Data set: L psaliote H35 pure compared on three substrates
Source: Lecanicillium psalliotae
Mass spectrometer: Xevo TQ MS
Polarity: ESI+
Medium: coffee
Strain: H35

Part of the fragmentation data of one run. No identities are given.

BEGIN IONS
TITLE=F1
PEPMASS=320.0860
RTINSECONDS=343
209.1723 156
213.1426 192
251.1088 183
260.0735 173
277.0830 192
277.1299 170
278.1098 200
279.1044 480
280.0982 176
290.1158 141
291.1020 222
292.1061 140
294.0865 163
294.1078 130
294.1516 141
295.1197 140
302.1147 143
304.0953 284
305.0841 130
305.1137 205
306.1481 139
320.0895 999
END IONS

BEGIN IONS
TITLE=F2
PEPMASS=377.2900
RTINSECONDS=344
157.1026 999
206.0855 474
279.2027 581
298.1287 587
309.1219 466
333.1556 514
335.1214 505
335.1649 540
336.1657 831
337.1418 526
349.1399 755
358.1454 621
362.0621 612
END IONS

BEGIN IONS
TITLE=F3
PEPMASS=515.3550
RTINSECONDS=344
160.0784 159
174.0544 878
262.2519 305
276.2680 999
277.2723 220
388.1079 164
497.2274 135
498.1998 152
499.1945 199
499.2303 239
500.2057 131
500.3244 149
END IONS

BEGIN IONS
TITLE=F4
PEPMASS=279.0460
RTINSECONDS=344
183.1177 65
201.0467 999
202.0375 76
202.0513 90
236.1032 41
237.0738 60
237.1981 47
238.1182 56
239.0745 43
240.1031 46
250.0877 45
251.0904 58
251.1166 77
251.1404 54
252.1096 85
253.0794 56
253.1091 53
254.1074 62
263.0993 100
263.1163 52
264.0981 78
265.0735 61
END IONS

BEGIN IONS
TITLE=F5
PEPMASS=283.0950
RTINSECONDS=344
181.1367 133
201.0974 95
226.0863 94
228.0964 69
239.0930 78
240.1048 107
241.0881 155
241.1317 78
242.1196 80
243.0690 74
245.1531 83
254.0847 69
254.1221 76
256.0960 76
256.1293 118
264.1051 107
265.0865 207
265.1564 90
266.1237 94
268.1275 67
283.0941 999
END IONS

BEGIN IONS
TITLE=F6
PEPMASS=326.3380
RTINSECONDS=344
168.0799 452
243.0972 630
251.1538 505
255.0885 458
256.1327 439
260.1002 498
270.1495 520
282.2201 606
283.1064 520
296.1089 524
298.1440 543
300.1022 474
301.1251 753
308.1292 781
309.1218 465
310.0988 999
310.1394 458
311.1182 711
END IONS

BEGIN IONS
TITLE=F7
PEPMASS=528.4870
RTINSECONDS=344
252.2254 138
252.2418 67
254.0748 57
259.2438 102
276.2691 999
277.2726 252
482.4569 57
482.4762 222
483.4745 119
486.1972 72
487.2105 63
510.3682 58
510.4644 632
511.4735 219
512.2000 62
513.2205 61
END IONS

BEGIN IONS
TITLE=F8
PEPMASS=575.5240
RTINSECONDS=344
95.0867 40
198.1016 37
258.1167 36
277.1555 81
301.1851 53
348.2272 999
349.2292 54
376.2236 317
394.1743 47
419.2505 35
447.2683 58
449.2644 40
494.0970 38
518.2096 37
547.2159 41
558.2023 43
558.3049 34
END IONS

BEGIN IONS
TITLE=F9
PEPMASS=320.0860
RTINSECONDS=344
103.0547 152
208.1679 569
209.1716 606
238.1195 149
241.1021 172
251.0888 170
251.1127 165
254.1163 184
263.1158 202
276.1010 138
276.1286 204
277.1049 288
278.1154 278
279.1019 175
289.1166 132
292.1309 209
294.1471 221
301.1559 160
302.1174 197
303.1066 200
305.0790 218
308.1188 135
320.0879 999
END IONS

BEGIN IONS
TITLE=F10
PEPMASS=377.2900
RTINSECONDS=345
74.0553 197
225.1667 199
251.1787 278
293.2280 232
296.0975 181
307.1622 174
320.1691 162
333.1543 220
336.1201 163
338.1723 164
347.1322 157
360.1096 211
360.1562 205
361.1292 182
361.1597 172
363.1601 188
368.3578 167
377.2856 999
END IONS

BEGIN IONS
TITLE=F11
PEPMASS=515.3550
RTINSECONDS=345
160.0735 432
174.0530 330
174.0639 180
259.2431 207
262.2520 646
276.2679 999
277.2712 297
436.1367 195
496.2599 179
499.2555 313
500.3233 230
END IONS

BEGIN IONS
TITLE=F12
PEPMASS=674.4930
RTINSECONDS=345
96.0447 999
235.1433 250
253.1585 578
281.1530 241
401.7661 312
590.1556 249
624.3596 237
655.3966 206
656.1897 210
END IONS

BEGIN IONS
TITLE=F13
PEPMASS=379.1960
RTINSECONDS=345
242.1163 573
281.1632 687
298.1222 680
313.1158 519
323.1375 560
338.1396 994
338.1739 900
350.1380 568
351.1115 597
361.1626 902
362.1329 999
364.1584 757
365.1200 911
END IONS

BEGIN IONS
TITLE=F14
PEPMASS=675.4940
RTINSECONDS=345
96.0448 999
159.0849 621
235.1449 941
240.1329 717
266.1177 451
269.2364 448
281.1563 658
404.1328 508
408.1864 578
494.1819 513
555.2471 692
626.3407 533
629.2729 799
640.3859 453
659.3581 502
660.3486 538
660.4200 495
END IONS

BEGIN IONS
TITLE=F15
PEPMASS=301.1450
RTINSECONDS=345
188.1091 354
217.0928 544
227.1165 999
246.1405 481
258.1317 527
259.1274 407
261.0702 513
261.1017 431
268.1025 361
272.1531 466
273.1106 386
275.1123 713
282.1536 668
283.1842 976
284.1247 678
285.1600 436
286.0839 634
END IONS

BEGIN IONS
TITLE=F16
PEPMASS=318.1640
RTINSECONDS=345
208.1699 999
209.1722 162
225.1620 89
233.1241 40
237.0795 38
251.1113 37
253.0988 44
261.1798 37
275.1150 52
276.1031 43
276.1181 41
277.0985 51
278.1074 57
279.1016 116
290.1237 52
292.1276 59
293.1025 55
293.1248 60
300.1061 64
301.0865 47
302.1162 87
318.1679 215
END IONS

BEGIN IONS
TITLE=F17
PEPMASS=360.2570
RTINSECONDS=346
192.1082 547
252.0919 675
253.1948 675
260.0754 532
280.0967 399
299.0876 509
305.1220 414
308.1269 386
317.1213 921
318.1115 462
319.1240 593
319.1979 441
320.0781 382
320.1200 531
332.2162 380
333.1384 999
335.1190 478
345.1477 510
346.1429 595
END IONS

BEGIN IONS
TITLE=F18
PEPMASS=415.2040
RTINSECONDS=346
161.0507 164
279.1698 228
311.2959 176
322.1083 154
332.1198 191
334.1526 160
371.1371 178
376.1545 249
376.1829 171
384.2506 221
399.1612 189
400.1517 337
415.2004 999
END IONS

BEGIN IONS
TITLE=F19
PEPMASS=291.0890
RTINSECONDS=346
131.0855 250
161.0606 349
195.1111 567
197.0608 306
230.1123 281
235.0719 286
236.1543 260
237.0941 439
245.1324 502
246.1388 243
248.1181 421
249.0814 304
249.0955 999
250.0948 456
251.0468 260
251.1128 323
263.1017 566
263.1142 304
263.1309 452
263.1469 297
263.1747 406
264.1027 271
265.0925 317
265.1118 258
273.1233 321
275.0918 239
276.1337 258
278.1131 386
279.1144 320
291.0883 507
END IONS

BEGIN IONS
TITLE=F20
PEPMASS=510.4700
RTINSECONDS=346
160.0707 27
259.2437 29
276.2661 81
289.1010 22
403.1435 18
478.3672 43
484.2686 19
494.2100 25
494.2753 22
495.2100 33
510.4662 999
END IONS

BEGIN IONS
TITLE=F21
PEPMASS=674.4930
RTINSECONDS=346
281.1547 940
282.0816 494
300.1153 516
309.1081 640
322.0150 505
324.3155 516
343.1892 444
403.1080 999
528.3572 746
544.3113 645
575.2651 471
596.2936 488
642.3606 567
657.2843 561
657.3801 654
658.2372 426
658.3385 721
END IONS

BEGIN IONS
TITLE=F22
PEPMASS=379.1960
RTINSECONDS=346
320.1163 572
322.1445 684
337.1774 999
338.1208 675
361.1545 984
362.1412 652
362.1821 716
363.1055 628
END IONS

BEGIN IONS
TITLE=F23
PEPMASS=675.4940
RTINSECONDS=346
109.0942 652
161.0809 999
292.1308 626
297.1786 626
313.2275 851
317.1857 660
411.1312 720
429.2485 719
474.4023 938
488.3459 764
553.2101 756
623.3544 655
634.3358 652
636.2092 764
646.3813 660
650.2844 912
659.4385 644
660.4705 757
END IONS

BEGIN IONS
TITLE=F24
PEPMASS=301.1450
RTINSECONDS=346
188.1071 241
233.0997 182
242.1893 150
244.0991 287
257.0967 188
258.0981 177
262.2065 176
265.0952 168
270.1189 176
273.1256 196
273.1967 181
276.1319 160
282.1165 187
285.1046 283
286.0407 174
287.1131 239
301.1431 999
END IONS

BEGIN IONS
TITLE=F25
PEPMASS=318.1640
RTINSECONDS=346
133.0564 113
182.1002 62
188.0750 79
208.1697 999
209.1720 269
235.1441 74
249.1238 85
253.0946 65
265.1319 60
275.1342 68
277.1040 79
277.1200 77
278.0712 66
278.1522 64
279.0910 70
281.1331 62
288.0962 67
289.1819 62
290.1124 140
290.1394 61
292.1257 124
293.0968 71
318.1655 325
END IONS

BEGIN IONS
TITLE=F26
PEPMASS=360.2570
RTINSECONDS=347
202.0856 520
281.1101 911
302.1170 676
305.1349 509
316.1255 486
318.1107 684
318.1452 624
319.1556 696
322.1552 541
332.1274 532
332.1609 511
336.1172 560
345.1205 999
346.0992 491
346.1145 792
END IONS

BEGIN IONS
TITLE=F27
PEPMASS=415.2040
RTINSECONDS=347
137.0573 253
256.0978 311
271.1031 264
345.1512 326
374.1361 330
374.1747 263
375.1325 434
376.3029 258
378.7133 287
387.1610 273
400.1559 314
415.2080 999
END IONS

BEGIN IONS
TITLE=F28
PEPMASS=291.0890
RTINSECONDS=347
165.1343 649
210.0875 354
220.0916 357
224.1103 440
234.0914 342
235.0768 354
245.1592 419
247.0871 354
247.1016 315
248.1100 374
249.0781 999
249.1023 702
249.1589 344
251.0416 452
251.1130 573
263.1036 333
263.1806 707
264.1029 746
266.0910 616
266.1189 401
266.1888 444
273.0888 430
274.0962 360
274.1198 463
277.0728 379
280.1167 441
END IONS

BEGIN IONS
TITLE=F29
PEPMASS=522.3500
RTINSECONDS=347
184.0749 999
185.0761 138
440.1488 91
441.1523 172
465.1406 120
481.1204 87
481.2510 85
482.1544 87
503.3375 177
505.2287 91
522.3432 697
END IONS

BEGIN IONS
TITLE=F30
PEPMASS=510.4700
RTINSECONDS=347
147.1153 14
259.2386 23
276.2719 29
277.2776 20
324.1357 16
340.3165 19
440.1593 16
469.2076 28
470.2734 17
478.3625 16
482.4648 18
494.1367 15
495.2496 20
496.1909 24
510.4651 999
END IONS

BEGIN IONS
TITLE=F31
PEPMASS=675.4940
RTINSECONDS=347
185.0623 217
327.1835 276
377.1068 301
400.6952 300
422.2597 429
448.3431 272
554.1972 228
578.1356 220
588.2378 259
657.4080 474
658.1698 242
658.2733 240
658.4152 398
675.4860 999
END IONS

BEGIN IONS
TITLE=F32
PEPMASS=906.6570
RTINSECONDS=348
133.1051 436
138.1063 381
249.1587 521
277.1385 351
305.9820 597
357.1904 515
364.2268 826
487.3134 396
538.2473 486
574.3600 361
582.3221 438
589.2097 331
590.3876 999
679.3485 351
695.4072 376
696.4069 611
815.2313 471
END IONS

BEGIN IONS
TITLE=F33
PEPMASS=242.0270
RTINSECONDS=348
171.0717 152
172.0750 523
187.1016 177
196.0734 280
199.0653 168
199.1005 254
200.0702 999
200.1067 252
201.0659 169
213.0751 175
213.1009 354
213.1359 168
214.0854 880
214.1220 233
215.0820 150
224.0698 443
224.1042 237
225.0678 158
226.0817 181
226.1202 236
END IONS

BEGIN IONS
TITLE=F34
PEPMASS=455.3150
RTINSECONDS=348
156.1360 173
160.0757 999
278.2414 172
332.1328 133
354.3333 167
387.1437 145
410.3029 168
414.1742 170
415.1596 167
423.2309 152
437.3104 304
438.3017 315
END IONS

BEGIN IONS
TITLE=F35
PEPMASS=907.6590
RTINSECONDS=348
109.0911 226
186.0951 258
216.9864 325
249.1578 782
249.2353 701
249.2737 520
325.2081 709
337.2324 497
356.0722 447
357.1900 766
357.2081 413
364.2086 864
364.2284 999
437.1883 231
477.3130 637
495.2518 258
495.3722 380
498.3706 348
529.1268 294
545.3663 415
574.3491 226
590.3876 314
590.4095 224
651.4103 235
668.3293 262
699.1876 267
745.3304 235
751.2247 253
777.4789 303
828.3668 461
862.5659 235
883.5739 267
888.5742 457
889.4150 411
905.5134 253
906.1365 601
END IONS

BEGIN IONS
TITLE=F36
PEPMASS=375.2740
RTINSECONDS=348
183.1163 557
187.0847 403
211.1482 395
221.1333 999
223.1509 660
237.1582 323
249.1647 714
251.1769 650
265.0939 310
291.2090 941
293.2271 436
295.1185 314
305.2259 470
307.2423 356
334.1432 433
335.1711 414
337.1736 352
END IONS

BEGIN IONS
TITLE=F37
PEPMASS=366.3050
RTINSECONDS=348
242.0945 928
283.1104 568
305.1269 684
309.2805 531
310.1518 999
321.1613 573
324.1545 624
325.0784 527
325.1394 737
325.1810 667
337.1168 588
338.1839 527
339.3181 535
340.1550 771
349.1884 777
350.1730 532
END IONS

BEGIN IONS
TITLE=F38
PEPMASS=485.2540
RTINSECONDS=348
109.0285 396
160.0764 999
175.0737 333
337.2712 512
377.2685 332
378.2604 361
409.1550 381
439.1858 312
439.2269 348
440.2392 507
455.2018 346
456.1754 542
457.2514 339
467.2481 417
468.1364 324
469.1786 473
470.2258 370
END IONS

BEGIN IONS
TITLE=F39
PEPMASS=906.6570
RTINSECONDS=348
70.0646 243
86.0978 264
104.1081 169
163.0364 378
177.0949 289
203.1182 155
249.1599 999
270.1244 175
273.0760 172
305.9803 534
321.1678 197
339.1789 169
357.1884 554
364.2271 338
395.2791 181
438.3115 222
444.1934 151
475.3065 193
475.3302 175
477.2507 237
477.2954 335
516.2054 157
547.3629 157
551.3653 267
626.9395 200
628.2471 166
685.1503 169
729.3574 157
734.2121 252
791.3459 301
874.4302 181
887.5151 164
887.5999 225
889.4941 312
890.4362 166
891.4539 301
END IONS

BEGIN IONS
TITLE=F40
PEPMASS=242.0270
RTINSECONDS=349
143.0852 405
146.0786 349
163.1245 320
168.0772 355
174.0882 449
184.0797 361
187.0955 608
198.0905 292
198.1300 293
199.0868 472
200.0700 760
200.1067 999
201.0638 313
201.0795 475
202.0975 516
213.1031 979
213.1447 414
214.0828 342
214.0977 319
214.1225 368
216.0958 333
224.0718 442
227.0799 463
227.0962 361
228.0641 311
228.0848 343
228.1338 706
END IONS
